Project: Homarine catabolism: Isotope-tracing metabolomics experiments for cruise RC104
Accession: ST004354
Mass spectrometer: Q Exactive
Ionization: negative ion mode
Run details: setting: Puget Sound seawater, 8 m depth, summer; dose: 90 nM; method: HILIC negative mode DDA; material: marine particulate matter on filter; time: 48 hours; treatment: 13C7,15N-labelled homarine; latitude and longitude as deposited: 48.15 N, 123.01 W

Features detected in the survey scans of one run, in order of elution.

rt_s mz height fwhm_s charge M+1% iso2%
539 61.1149 1.5e5 8 - - -
539 299.6848 1.3e5 50 - - -
540 61.9870 2.1e6 8 - - -
540 305.6789 2.7e5 50 - - -
540 61.0006 2.2e5 10 - - -
540 220.7661 1.8e5 58 - - -
542 80.9155 2.1e7 46 - - -
542 78.9175 1.5e7 47 - - -
542 303.6808 4.6e5 51 - - -
543 140.9181 4.0e6 50 - - -
543 264.7362 1.7e5 15 1 13 55
543 262.7382 1.6e5 15 - - -
544 107.0350 3.8e5 8 - - -
544 145.0508 1.7e5 9 - - -
544 180.8412 1.6e5 22 - - -
544 178.8432 1.3e5 42 - - -
545 61.9951 2.9e6 133 - - -
545 377.6023 2.0e5 26 - - -
545 457.8665 1.3e5 17 - - -
547 142.9160 4.2e6 50 - - -
547 61.9870 3.1e6 19 - - -
547 296.6858 7.4e5 44 - - -
547 294.6879 7.1e5 43 - - -
547 222.7641 4.0e5 56 - - -
547 375.6043 2.9e5 32 - - -
547 298.6837 2.0e5 48 - - -
547 373.6063 2.0e5 36 - - -
547 292.6900 2.0e5 46 - - -
548 224.7622 3.1e5 58 - - -
550 116.0704 2.0e5 23 - - -
551 145.0508 1.9e5 13 - - -
555 214.0807 1.5e5 19 - - -
557 184.8220 1.9e5 75 - - -
566 304.6800 1.6e5 56 - - -
566 61.1150 1.5e5 12 - - -
567 61.9870 2.1e6 22 - - -
569 214.0807 1.4e5 13 - - -
570 74.9925 1.2e6 114 - - -
573 75.9933 1.5e5 90 - - -
574 114.0547 2.9e5 14 - - -
575 90.9700 3.9e5 135 - - -
575 76.9900 1.8e5 76 - - -
576 61.0007 1.7e5 14 - - -
579 109.0394 3.2e5 39 - - -
580 241.7574 1.3e5 10 - - -
582 250.7384 2.1e5 13 - - -
583 252.7360 1.4e5 13 - - -
584 176.8164 1.3e5 19 - - -
587 206.7884 2.3e5 16 - - -
588 152.9947 6.4e5 32 - - -
588 204.7907 1.8e5 16 - - -
589 195.8100 4.6e5 28 - - -
589 209.9483 2.2e5 16 1 12 16
589 134.8934 2.0e5 15 - - -
589 208.7857 1.2e5 18 - - -
590 197.8071 5.8e5 31 - - -
590 199.8042 2.8e5 32 - - -
590 178.8145 1.8e5 20 - - -
597 61.0006 1.5e5 21 - - -
598 182.9292 5.6e5 23 1 10 40
604 167.8357 1.4e5 50 - - -
605 132.8666 4.3e5 20 - - -
605 215.0320 1.2e5 16 - - -
608 174.8384 5.0e5 21 - - -
608 172.8407 3.8e5 24 1 12 -
609 176.8357 3.1e5 24 1 12 -
611 177.0395 1.7e5 47 1 8 -
614 106.0397 1.5e6 18 - - -
614 83.0237 3.0e5 13 - - -
614 107.0350 2.5e5 8 - - -
614 109.0394 2.2e5 6 - - -
614 92.0241 1.3e5 7 - - -
616 212.9393 1.4e5 16 - - -
617 155.0009 1.2e6 55 - - -
617 159.9044 2.5e5 68 - - -
618 160.8410 1.9e6 33 - - -
618 162.8381 1.8e6 33 1 2 31
621 94.9237 3.5e5 23 - - -
624 127.0501 2.7e5 15 - - -
625 61.0005 1.4e5 12 - - -
627 131.8888 7.4e5 24 - - -
627 94.9237 3.9e5 9 - - -
634 61.0007 1.3e5 6 - - -
637 253.0925 1.3e5 17 - - -
639 289.0694 9.7e5 19 1 10 33
643 217.0478 1.2e5 20 1 9 -
646 94.9238 4.6e5 37 - - -
646 89.9683 2.4e5 24 - - -
646 195.9754 1.4e5 17 - - -
648 140.9747 3.4e5 18 - - -
648 142.9718 3.3e5 20 - - -
648 87.9713 3.2e5 27 - - -
648 248.0513 2.1e5 59 1 14 -
649 72.9418 1.7e6 46 - - -
649 74.9389 3.5e5 42 - - -
650 70.9448 2.1e6 43 - - -
650 123.9481 1.3e5 23 - - -
653 92.9267 6.8e5 80 - - -
655 61.9870 8.5e6 58 - - -
656 131.8888 8.9e5 28 - - -
657 117.0181 1.6e5 28 - - -
659 167.0122 1.8e5 49 - - -
663 117.0181 1.4e5 34 - - -
664 88.0027 1.6e5 63 - - -
666 286.1061 1.7e5 14 - - -
667 106.0398 8.9e5 10 - - -
667 107.0350 1.3e5 9 - - -
668 154.0169 5.0e5 49 - - -
669 245.0428 9.6e5 34 1 8 -
669 128.8993 2.3e5 56 - - -
671 144.8686 4.1e5 59 - - -
671 114.9190 2.1e5 66 1 14 -
671 167.0777 1.6e5 31 - - -
671 98.9726 1.3e5 55 - - -
676 157.9072 1.4e6 95 1 10 -
676 131.8888 1.1e6 29 - - -
676 106.0398 8.3e5 12 1 6 -
676 94.9238 4.2e5 19 - - -
676 146.8656 3.9e5 58 - - -
676 135.0287 3.6e5 45 1 4 -
676 111.9255 2.1e5 71 - - -
677 133.8858 3.8e5 66 - - -
680 134.8824 5.8e5 71 1 8 -
680 126.9024 3.5e5 58 - - -
681 110.9247 1.8e6 71 - - -
681 112.9219 1.3e6 70 - - -
682 96.9684 1.8e7 75 - - -
683 130.8880 1.0e7 76 - - -
683 128.8909 9.2e6 76 1 12 -
683 132.8852 4.3e6 76 1 9 -
683 155.9101 1.8e6 95 - - -
684 159.9044 2.7e5 28 1 12 12
684 113.9226 1.4e5 64 - - -
686 292.0721 2.0e5 12 - - -
687 98.9655 7.0e6 75 - - -
687 108.9362 2.4e5 27 - - -
687 224.8115 1.9e5 13 - - -
687 226.8086 1.6e5 10 1 27 47
687 61.0005 1.4e5 27 - - -
688 215.0322 7.0e5 30 1 6 34
688 97.9718 1.8e5 74 - - -
688 206.8453 1.2e5 19 - - -
689 92.9586 9.2e5 36 1 13 26
689 162.8412 2.5e5 7 - - -
689 156.9108 1.9e5 96 - - -
689 208.9340 1.8e5 11 - - -
691 182.9293 3.4e5 6 1 11 40
691 134.8935 2.9e5 57 - - -
692 162.8381 1.7e6 10 1 3 28
692 160.8411 1.7e6 10 - - -
692 132.8667 4.5e5 46 - - -
692 199.8043 4.1e5 7 - - -
692 170.8323 2.7e5 7 - - -
692 134.8637 2.3e5 47 - - -
692 168.8353 1.8e5 8 - - -
692 134.8649 1.5e5 31 - - -
692 172.8293 1.4e5 7 1 10 41
693 197.8072 9.1e5 7 - - -
693 195.8101 6.3e5 8 - - -
693 150.9494 1.4e5 13 - - -
694 76.9687 2.4e5 24 - - -
694 95.9789 1.9e5 24 - - -
694 88.0391 1.5e5 18 - - -
696 94.9793 3.7e6 33 - - -
696 96.9760 1.2e5 16 - - -
697 132.9832 6.8e5 125 - - -
697 76.9900 3.6e5 177 - - -
697 133.9839 1.6e5 57 - - -
697 115.0024 1.4e5 46 - - -
699 74.9925 2.1e6 178 - - -
699 128.0313 1.3e5 12 - - -
700 124.0062 1.5e6 12 1 2 4
700 75.9933 3.0e5 26 - - -
701 134.9807 1.8e5 57 1 16 -
708 165.0184 2.6e5 39 1 9 -
708 145.0608 1.4e5 18 1 8 -
709 331.1145 1.4e5 19 1 18 -
710 190.9741 1.6e5 47 - - -
715 106.0398 1.8e6 11 1 5 1
715 107.0350 4.9e5 7 1 3 -
715 109.0394 3.7e5 20 1 5 -
715 132.0555 2.9e5 8 1 7 -
715 91.0288 2.4e5 15 1 6 -
715 145.0509 1.6e5 8 - - -
715 81.0445 1.4e5 99 - - -
715 105.0445 1.3e5 7 1 7 65
715 92.0241 1.2e5 15 - - -
718 61.9951 1.4e6 21 - - -
722 341.1087 2.3e5 15 1 16 -
727 145.0495 4.6e5 23 1 6 -
740 214.0479 7.0e5 19 1 10 3
741 146.0447 4.5e6 23 1 7 1
741 61.9951 1.6e6 23 - - -
741 102.0547 5.5e5 23 - - -
741 128.0341 4.6e5 23 1 7 -
741 151.0616 2.6e5 23 - - -
741 152.0586 1.3e5 22 - - -
743 186.0250 3.0e5 24 1 9 17
743 147.0418 2.6e5 23 - - -
750 61.0005 1.6e5 19 - - -
750 318.0578 1.5e5 18 - - -
754 317.0545 1.4e6 18 - - -
756 61.0008 1.2e5 10 - - -
759 132.0290 2.9e5 5 - - -
764 107.0350 2.9e5 16 - - -
764 214.0809 1.4e5 14 - - -
770 171.0054 3.2e5 32 1 19 4
770 214.0808 1.2e5 9 - - -
774 132.0290 4.8e5 22 - - -
774 117.0181 2.5e5 23 - - -
775 147.0288 1.5e5 40 - - -
776 415.1454 2.0e5 17 1 23 -
785 145.0131 1.2e5 24 1 13 -
801 214.0810 1.2e5 22 - - -
817 165.0184 2.0e5 23 - - -
828 133.0131 7.8e5 28 1 7 -
828 132.9832 5.9e5 47 - - -
828 140.9645 1.3e5 111 - - -
831 103.0024 2.3e5 33 - - -
832 214.0808 1.3e5 18 - - -
841 214.0808 1.3e5 12 1 13 -
846 132.0555 2.0e5 14 - - -
848 106.0398 1.2e6 21 - - -
848 83.0238 3.7e5 6 - - -
848 109.0394 3.5e5 16 - - -
850 61.9870 1.3e6 10 - - -
850 148.9608 2.9e5 122 - - -
852 134.9807 1.6e5 76 - - -
852 190.9741 1.6e5 105 - - -
860 90.9700 1.6e6 177 - - -
865 61.9870 2.5e6 14 - - -
865 168.9802 2.7e5 5 - - -
867 97.9628 1.6e5 3 - - -
868 148.0506 1.4e5 7 - - -
869 118.9408 5.0e5 13 - - -
869 81.0445 1.8e5 87 - - -
869 62.9961 4.9e6 43 - - -
869 136.9389 2.7e6 46 1 13 16
869 152.9166 7.1e5 44 - - -
869 83.0238 5.2e5 6 - - -
869 91.0288 3.9e5 6 - - -
869 68.0129 1.4e5 7 - - -
869 145.0509 1.3e5 7 - - -
870 98.9654 9.9e5 10 - - -
870 61.9960 6.4e5 37 - - -
870 96.9402 5.2e5 6 - - -
870 61.0168 3.4e5 11 - - -
870 61.0361 2.4e5 25 - - -
871 61.9871 3.5e6 22 - - -
872 61.0008 5.3e5 11 - - -
872 96.9450 2.2e5 6 - - -
872 214.0807 2.0e5 22 - - -
872 75.0075 1.8e5 19 - - -
872 80.9639 1.2e5 5 - - -
873 61.9952 6.5e6 40 - - -
873 214.0795 1.5e5 23 - - -
874 216.8963 2.0e6 35 - - -
874 96.9758 9.8e5 8 - - -
874 61.1150 7.3e5 12 - - -
874 195.6315 2.6e5 17 - - -
875 97.2058 1.9e6 13 - - -
875 96.7123 1.6e6 6 - - -
875 96.9769 9.4e5 4 - - -
875 213.0743 3.0e5 186 - - -
875 194.2258 2.5e5 18 - - -
875 218.9049 2.3e5 11 - - -
875 123.6537 1.3e5 8 - - -
876 100.9588 4.5e5 20 - - -
876 97.0087 3.8e5 11 - - -
876 84.0078 3.5e5 20 - - -
876 96.8706 2.1e5 10 - - -
876 194.8763 1.7e5 20 - - -
877 96.9757 1.6e6 5 - - -
877 96.9409 1.5e6 7 - - -
877 96.9436 6.7e5 11 - - -
877 198.9184 3.8e5 11 - - -
877 217.8971 3.6e5 22 - - -
877 390.8622 3.1e5 12 - - -
877 157.0148 2.4e5 8 - - -
877 123.6765 1.6e5 22 - - -
878 194.9268 1.4e8 20 - - -
878 196.9226 1.2e7 20 - - -
878 79.9561 2.3e6 10 - - -
878 61.0005 6.4e5 17 - - -
878 232.8740 6.2e5 32 - - -
878 198.9268 2.5e5 18 - - -
878 332.8376 2.4e5 16 - - -
878 620.8497 2.0e5 7 - - -
878 95.9509 2.0e5 16 - - -
878 123.6991 1.7e5 22 - - -
878 625.7922 1.7e5 11 - - -
879 96.9587 9.8e8 20 1 0 5
879 97.9581 7.8e6 19 - - -
879 196.9310 2.1e6 19 - - -
879 176.9161 1.9e6 19 - - -
879 218.8936 2.9e5 14 - - -
879 510.7990 2.7e5 11 - - -
879 407.8885 2.5e5 12 - - -
879 215.0737 2.1e5 47 - - -
879 213.0732 2.1e5 14 - - -
880 314.8642 6.0e6 20 1 17 19
880 195.9262 2.5e6 15 - - -
880 292.8948 2.2e6 13 - - -
880 96.7127 1.9e6 14 - - -
880 330.8417 1.4e6 20 - - -
880 97.9629 1.4e6 21 - - -
880 412.8315 8.9e5 19 - - -
880 435.9198 5.1e5 19 - - -
880 107.9435 3.3e5 10 - - -
880 81.9519 2.8e5 16 - - -
880 174.9366 2.6e5 21 - - -
880 642.8193 1.7e5 8 - - -
881 96.9685 2.1e6 4 - - -
881 216.9089 1.2e6 29 - - -
881 195.9310 4.3e5 12 - - -
881 505.8559 3.9e5 11 - - -
881 428.8088 2.8e5 15 - - -
881 414.8280 2.6e5 19 - - -
881 205.1593 2.6e5 10 - - -
882 96.8698 8.1e5 9 - - -
882 294.8906 4.1e5 12 - - -
882 138.9365 4.0e5 27 - - -
882 314.8767 3.5e5 21 - - -
882 178.9119 2.6e5 7 - - -
883 97.2065 5.3e5 12 - - -
883 111.9460 2.2e5 5 - - -
884 191.0190 3.5e5 12 - - -
885 96.9761 1.4e6 9 - - -
885 96.9085 8.8e5 15 - - -
885 96.9440 6.1e5 7 - - -
885 218.8941 2.2e5 14 - - -
886 97.0089 7.4e5 7 - - -
886 97.0474 4.2e5 15 - - -
886 61.0167 4.0e5 5 - - -
886 61.9981 1.3e5 10 - - -
889 96.9438 3.9e5 12 - - -
890 61.0169 2.7e5 4 - - -
890 178.9120 1.4e5 5 - - -
891 154.9052 1.3e5 19 - - -
891 106.0398 2.0e6 3 - - -
891 96.9415 8.0e5 6 - - -
891 107.0350 6.9e5 3 - - -
891 109.0394 3.6e5 7 - - -
891 145.0509 2.6e5 3 - - -
891 283.2642 1.2e5 7 - - -
892 61.9871 2.8e6 4 - - -
892 214.0811 1.8e5 41 - - -
893 61.0363 1.7e5 7 - - -
895 61.9871 2.9e6 4 - - -
895 96.9679 2.4e6 9 - - -
896 218.9031 2.6e5 6 - - -
900 103.9976 7.6e5 39 - - -
900 61.0007 3.4e5 11 - - -
900 96.9765 2.8e5 9 - - -
900 137.9397 2.7e5 16 - - -
902 96.9681 2.0e6 14 - - -
904 88.9867 2.5e5 14 - - -
905 61.0173 1.7e5 24 - - -
909 191.0190 2.0e5 9 - - -
924 61.9870 9.8e5 8 - - -
928 98.9546 3.5e5 34 - - -
930 145.0509 1.4e5 29 - - -
941 145.0509 1.8e5 9 - - -
942 61.9870 9.6e5 5 - - -
947 61.9870 1.0e6 5 - - -
959 61.9870 9.9e5 11 - - -
959 194.9268 1.8e5 5 - - -
961 145.0509 1.4e5 8 1 12 -
971 61.0005 1.2e5 23 - - -
973 145.0509 1.6e5 12 1 7 -
974 61.9870 1.1e6 12 - - -
974 214.0809 1.3e5 33 - - -
977 194.9268 3.8e5 6 - - -
983 214.0808 1.4e5 17 - - -
984 61.9870 1.0e6 13 - - -
984 81.0445 1.8e5 106 - - -
988 107.0350 5.7e5 10 - - -
988 132.0556 3.0e5 27 1 7 -
988 145.0509 2.4e5 9 1 9 -
988 105.0445 1.5e5 32 - - -
988 120.0555 1.4e5 12 - - -
988 122.0347 1.2e5 10 - - -
989 83.0238 5.2e5 22 - - -
989 136.0505 1.7e5 10 - - -
989 68.0129 1.3e5 21 - - -
989 65.0132 1.2e5 31 - - -
1000 214.0809 1.2e5 15 - - -
1004 61.9870 9.7e5 21 - - -
1006 94.9917 1.6e5 56 - - -
1010 214.0807 1.4e5 5 - - -
1014 214.0803 1.3e5 11 - - -
1019 61.9870 9.0e5 11 - - -
1022 116.9273 1.8e5 45 - - -
1022 94.9917 1.8e5 15 - - -
1029 145.0509 1.2e5 10 - - -
1030 61.9870 8.7e5 12 - - -
1032 214.0810 1.3e5 21 - - -
1042 61.0007 1.2e5 8 - - -
1050 94.9917 2.2e5 39 - - -
1050 214.0802 1.3e5 22 - - -
